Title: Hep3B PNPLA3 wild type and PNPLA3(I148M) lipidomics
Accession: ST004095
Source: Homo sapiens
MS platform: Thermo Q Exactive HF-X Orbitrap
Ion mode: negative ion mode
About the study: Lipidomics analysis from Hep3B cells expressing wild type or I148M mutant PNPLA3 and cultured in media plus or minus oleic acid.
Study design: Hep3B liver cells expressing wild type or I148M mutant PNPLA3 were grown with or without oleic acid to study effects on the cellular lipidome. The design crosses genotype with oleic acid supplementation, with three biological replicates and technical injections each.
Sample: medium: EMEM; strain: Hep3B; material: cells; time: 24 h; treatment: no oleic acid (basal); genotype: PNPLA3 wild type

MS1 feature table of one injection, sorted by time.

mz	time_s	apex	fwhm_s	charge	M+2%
248.8875	520	4.0e4	26	-	-
767.4878	520	3.9e4	11	-	-
222.8778	521	1.4e5	98	-	-
757.5024	521	1.1e5	24	1	-
594.4347	521	9.8e4	3	-	-
264.9343	521	8.8e4	43	-	-
207.0882	521	7.5e4	63	-	-
411.3841	521	5.7e4	14	-	-
210.9687	521	5.5e4	98	-	-
861.4905	522	2.1e5	7	1	-
666.4506	522	2.1e5	6	-	-
831.5155	522	8.7e4	23	-	-
249.9635	523	2.7e5	61	-	-
873.5475	523	8.2e4	16	-	-
891.5202	523	7.2e4	13	-	-
846.5336	523	6.1e4	7	-	-
409.3108	523	5.8e4	7	-	-
227.0921	523	5.4e4	19	-	-
408.1717	523	4.8e4	7	-	-
269.2121	523	4.1e4	20	-	-
718.5743	524	1.9e5	24	-	-
842.5555	524	1.9e5	11	1	-
242.9944	524	8.0e4	9	-	-
832.5172	524	7.6e4	10	-	-
1066.6529	525	3.2e5	7	1	-
802.4632	525	2.2e5	6	1	-
750.6061	525	1.7e5	19	-	-
793.5914	525	6.1e4	11	-	-
893.5202	525	5.6e4	5	-	-
870.4506	526	6.9e4	5	-	-
467.4465	526	6.9e4	12	-	-
212.8813	526	6.3e4	6	-	-
430.0689	527	6.4e4	24	-	-
236.9296	527	6.2e4	14	-	-
295.2277	527	5.9e4	16	-	-
796.6350	527	5.8e4	16	-	-
684.4611	527	5.6e4	6	-	-
691.5549	527	5.5e4	25	-	-
949.4752	528	1.9e5	12	-	-
610.4450	528	1.7e5	19	1	-
815.5614	528	1.2e5	17	1	-
751.6088	528	6.1e4	15	-	-
242.1759	528	5.5e4	13	-	-
214.3903	529	1.5e5	6	-	-
890.5165	529	1.2e5	22	-	-
220.8771	529	9.9e4	123	-	-
1092.4702	529	9.3e4	12	-	-
294.9504	529	8.8e4	17	-	-
595.3252	529	7.9e4	22	-	-
1662.0269	529	7.1e4	8	-	-
933.4986	529	7.1e4	9	-	-
866.5557	529	6.9e4	6	-	-
215.1284	529	5.9e4	21	-	-
819.6093	530	2.8e5	10	1	-
795.6354	530	2.4e5	24	-	-
1023.4800	530	1.8e5	11	-	-
898.5608	530	1.7e5	12	1	-
841.6273	530	1.5e5	18	1	-
839.6184	530	1.5e5	9	-	-
1017.4620	530	1.4e5	12	1	-
830.5946	530	1.3e5	12	-	-
797.6000	530	1.2e5	16	1	-
754.5038	530	9.3e4	5	-	-
210.8835	530	8.3e4	22	-	-
221.1543	530	8.2e4	15	-	-
250.9644	530	7.4e4	42	-	-
211.0971	530	6.5e4	10	-	-
243.1600	530	6.3e4	14	-	-
820.1011	530	6.1e4	10	-	-
482.3353	530	6.0e4	16	-	-
473.2822	530	2.2e5	16	1	-
819.9449	530	1.4e5	10	-	-
744.5966	530	1.3e5	9	-	-
736.5852	530	1.1e5	28	-	-
1085.4504	530	1.0e5	18	1	-
236.1050	530	9.5e4	16	-	-
819.0690	530	9.2e4	10	-	-
1159.4560	530	8.6e4	7	-	-
743.6344	530	8.2e4	18	-	-
1153.4372	530	7.6e4	10	-	-
302.8324	530	7.1e4	9	-	-
285.2070	530	6.9e4	19	-	-
772.5800	530	6.0e4	10	-	-
286.0269	530	5.5e4	6	-	-
205.1352	530	4.7e4	6	-	-
1091.4666	531	1.4e5	14	-	-
950.4788	531	9.9e4	13	-	-
813.7133	531	7.9e4	8	-	-
294.1792	531	7.4e4	18	-	-
904.4913	531	7.0e4	15	-	-
239.0921	531	6.8e4	19	-	-
297.2433	531	6.2e4	14	-	-
486.9966	531	5.5e4	36	-	-
743.4866	532	3.2e5	7	1	-
681.6149	532	2.6e5	10	1	-
895.5489	532	2.2e5	6	1	-
1640.0427	532	1.9e5	9	1	67
743.5951	532	1.6e5	15	-	-
904.6009	532	1.5e5	11	-	-
840.6216	532	1.0e5	15	-	-
